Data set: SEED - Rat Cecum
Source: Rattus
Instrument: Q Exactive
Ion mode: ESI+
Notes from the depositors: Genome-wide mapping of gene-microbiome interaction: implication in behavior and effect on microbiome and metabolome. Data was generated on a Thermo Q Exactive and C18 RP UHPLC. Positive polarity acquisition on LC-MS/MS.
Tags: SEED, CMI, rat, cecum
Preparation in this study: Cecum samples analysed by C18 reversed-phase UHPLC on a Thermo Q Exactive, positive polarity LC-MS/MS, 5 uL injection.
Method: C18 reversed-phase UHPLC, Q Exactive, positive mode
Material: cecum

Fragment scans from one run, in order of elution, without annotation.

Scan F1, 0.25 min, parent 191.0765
62.982 18
84.081 1
122.924 12
130.086 1
131.008 1
147.003 3
148.964 1
173.030 15
174.014 17
174.998 10
191.076 100

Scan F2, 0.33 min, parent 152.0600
56.965 3
92.900 2
106.049 1
109.051 1
109.076 1
110.035 23
124.076 1
128.045 9
133.017 1
134.060 18
135.030 3
135.064 1
136.014 3
152.057 100

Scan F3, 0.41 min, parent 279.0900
69.076 37
70.065 82
72.081 41
73.935 37
84.081 84
104.107 71
120.080 84
129.102 58
171.800 42
189.063 57
221.018 100

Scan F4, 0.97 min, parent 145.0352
84.960 12
91.054 2
97.007 10
102.970 2
114.985 1
118.065 23
121.123 1
121.966 7
122.019 100
131.033 1
145.036 1

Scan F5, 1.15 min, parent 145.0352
56.965 1
84.960 11
97.007 9
116.997 1
118.065 2
121.966 9
122.019 100
123.023 1

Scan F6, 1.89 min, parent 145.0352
84.960 12
97.008 9
102.970 1
104.008 2
121.966 11
122.019 100
145.035 1

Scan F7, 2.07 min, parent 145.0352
62.929 1
72.081 1
78.997 1
84.960 12
97.007 8
102.970 1
103.955 1
121.966 13
122.019 100
145.035 1

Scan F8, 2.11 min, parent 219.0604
59.956 2
62.982 11
109.026 3
133.024 18
149.018 14
219.060 100

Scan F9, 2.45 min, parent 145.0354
62.929 3
84.960 10
97.008 9
104.009 2
117.069 1
121.966 14
122.019 100
123.023 1

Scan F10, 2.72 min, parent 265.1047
70.066 4
101.071 6
136.075 7
160.075 8
230.117 6
237.125 14
265.105 100

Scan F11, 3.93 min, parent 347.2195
53.054 4
64.978 7
81.910 4
82.992 4
97.940 4
129.154 5
224.065 5
230.946 5
317.801 5
319.115 6
329.169 7
347.217 100

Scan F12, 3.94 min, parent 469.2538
62.982 12
111.080 4
122.875 4
177.059 4
244.777 4
291.040 4
469.252 100

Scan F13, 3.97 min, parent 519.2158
62.982 5
72.894 2
87.977 71
152.965 22
271.102 77
289.115 2
293.084 100
294.088 4
311.095 100
312.098 8

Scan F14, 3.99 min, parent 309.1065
50.000 1
99.986 2
101.974 2
159.039 25
235.051 10
258.065 3
291.098 2
309.106 100

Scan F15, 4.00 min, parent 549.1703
80.948 100
81.049 6
82.945 7
184.163 6
270.968 8
288.981 13
379.964 7
409.014 27
427.025 29
497.099 14
500.296 7

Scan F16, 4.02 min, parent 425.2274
64.978 16
99.021 4
187.891 4
190.790 5
304.956 4
315.296 5
332.947 7
425.227 100

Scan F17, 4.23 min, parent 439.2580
61.074 1
204.793 2
214.111 15
232.122 92
233.126 3
237.953 2
250.132 36
257.117 11
275.127 38
293.138 8
353.246 13
354.252 2
371.258 100
372.261 12
389.268 24
390.270 3
414.260 2

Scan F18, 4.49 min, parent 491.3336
64.084 3
80.948 5
82.945 28
123.133 3
180.855 4
408.386 4
491.333 100

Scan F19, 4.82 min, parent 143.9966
60.958 2
62.929 11
70.006 1
71.881 1
78.997 2
79.018 2
84.960 44
97.008 13
102.013 2
102.970 8
103.956 7
104.008 2
120.024 22
120.965 2
120.981 2
121.966 70
122.019 100
134.012 1

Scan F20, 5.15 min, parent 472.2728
50.014 3
57.942 4
59.985 3
65.927 4
80.948 100
311.819 5
413.235 8
431.247 58
449.257 67
450.256 5

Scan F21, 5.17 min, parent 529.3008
80.948 9
82.111 6
121.985 7
144.948 9
172.089 7
180.102 70
303.170 9
334.140 12
394.877 7
404.217 100
405.221 9
441.746 7

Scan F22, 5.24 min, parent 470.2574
73.963 6
80.948 16
81.086 8
90.928 6
95.048 7
116.855 7
288.895 10
367.712 8
429.231 30
447.241 100
448.247 11

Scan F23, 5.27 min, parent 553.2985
80.948 5
148.073 19
182.882 5
202.084 100
327.167 28
370.332 5
399.739 6

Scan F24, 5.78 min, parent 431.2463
108.998 7
131.138 7
413.237 100
414.242 10
431.246 82

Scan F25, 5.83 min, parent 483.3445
63.993 4
73.047 4
184.073 27
269.132 5
405.342 5
483.344 100

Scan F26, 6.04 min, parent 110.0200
67.055 7
72.937 8
77.999 10
86.007 2
87.004 100
88.004 2
90.948 5
96.009 9

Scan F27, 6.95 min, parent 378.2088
63.045 5
97.983 6
123.044 7
315.998 5
335.165 46
337.182 100
338.184 8
352.059 6
353.178 6
355.193 50
356.197 9
373.783 6

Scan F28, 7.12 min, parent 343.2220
53.319 5
63.217 7
75.125 7
89.444 7
94.645 8
109.157 7
134.591 10
158.155 7
259.686 7
317.915 8
343.223 100

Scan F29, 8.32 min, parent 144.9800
62.929 21
80.939 1
103.956 13
121.966 100
122.970 1
144.982 4

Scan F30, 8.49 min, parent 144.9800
62.929 20
103.955 13
121.966 100
122.970 1
144.982 4

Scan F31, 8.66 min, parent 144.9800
62.929 19
103.955 13
121.966 100
122.970 1
144.982 3

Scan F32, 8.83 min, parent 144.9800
62.929 18
103.955 12
121.966 100
122.970 1
144.982 4

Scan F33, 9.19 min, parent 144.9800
62.929 21
80.940 1
103.956 13
121.966 100
122.970 1
144.982 3

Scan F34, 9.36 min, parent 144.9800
62.929 19
103.956 13
121.966 100
122.970 2
144.982 3

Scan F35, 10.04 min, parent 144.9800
62.929 19
103.956 11
121.966 100
144.982 2

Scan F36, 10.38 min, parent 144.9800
62.929 22
103.956 10
121.966 100
144.983 3

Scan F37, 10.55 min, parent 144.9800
62.929 21
80.940 1
103.956 13
121.966 100
122.969 1
131.962 1
144.982 4

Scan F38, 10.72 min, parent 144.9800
62.929 20
103.956 12
121.966 100
122.969 1
131.962 1
144.982 4

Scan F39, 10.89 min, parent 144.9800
62.929 18
103.955 12
121.966 100
122.969 1
144.982 4

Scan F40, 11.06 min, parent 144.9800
62.929 18
103.956 12
121.966 100
144.982 3

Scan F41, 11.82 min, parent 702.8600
86.869 2
90.977 55
158.964 65
222.919 2
226.952 100
294.937 2
362.927 11
365.795 2
430.916 2
488.593 2
506.085 2
615.265 2

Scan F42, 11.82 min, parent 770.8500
90.977 55
136.942 3
147.906 2
158.964 56
179.809 3
226.952 100
362.925 17
559.615 3
